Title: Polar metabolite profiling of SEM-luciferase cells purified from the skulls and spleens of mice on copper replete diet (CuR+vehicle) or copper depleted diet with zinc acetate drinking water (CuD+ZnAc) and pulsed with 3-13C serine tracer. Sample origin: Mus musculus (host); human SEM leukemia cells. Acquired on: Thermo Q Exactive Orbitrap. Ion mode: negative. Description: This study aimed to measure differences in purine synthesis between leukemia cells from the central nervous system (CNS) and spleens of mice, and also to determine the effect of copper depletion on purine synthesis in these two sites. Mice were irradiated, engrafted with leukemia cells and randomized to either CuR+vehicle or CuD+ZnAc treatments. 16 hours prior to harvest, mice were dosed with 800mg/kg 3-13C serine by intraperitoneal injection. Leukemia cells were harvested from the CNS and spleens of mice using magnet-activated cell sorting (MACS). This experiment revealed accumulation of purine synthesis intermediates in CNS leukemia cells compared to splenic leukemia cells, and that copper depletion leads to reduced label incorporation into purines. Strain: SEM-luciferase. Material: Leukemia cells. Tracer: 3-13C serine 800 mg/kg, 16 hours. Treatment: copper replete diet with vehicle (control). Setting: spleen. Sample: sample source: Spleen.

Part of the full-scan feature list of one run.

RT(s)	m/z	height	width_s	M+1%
715	136.994	9.9e6	23	-
715	125.002	5.9e6	23	-
717	106.996	1.6e8	12	7
717	197.977	9.7e6	13	-
717	135.987	4.7e6	21	-
718	197.997	8.8e6	20	-
718	197.995	6.5e6	20	-
719	152.990	1.4e7	21	-
719	138.986	6.4e6	23	9
719	168.984	6.1e6	17	-
720	153.997	7.3e8	22	7
720	123.999	9.3e7	22	-
720	122.991	1.5e7	20	-
720	94.981	9.6e6	13	-
720	108.992	8.9e6	17	-
720	139.994	5.9e6	22	6
720	402.013	4.9e6	13	15
720	154.997	4.7e6	20	-
721	110.991	2.5e7	15	6
721	198.987	7.0e6	22	-
722	197.987	1.5e9	22	7
722	213.982	5.0e7	28	7
722	151.994	5.2e6	20	-
722	153.991	5.1e6	14	-
725	154.015	5.7e6	90	-
726	175.025	3.6e7	50	-
726	154.004	4.7e6	23	-
730	129.020	1.7e7	15	-
730	173.010	1.4e7	15	9
735	230.530	7.3e6	12	21
736	462.069	6.6e6	12	22
736	304.080	5.3e6	12	10
741	116.983	8.6e6	6	-
754	216.016	9.0e6	29	-
757	116.983	2.4e7	23	3
758	521.985	2.8e7	15	15
758	129.020	8.4e6	6	-
759	135.030	5.8e6	12	-
761	106.996	9.9e6	19	-
766	229.959	5.0e6	26	8
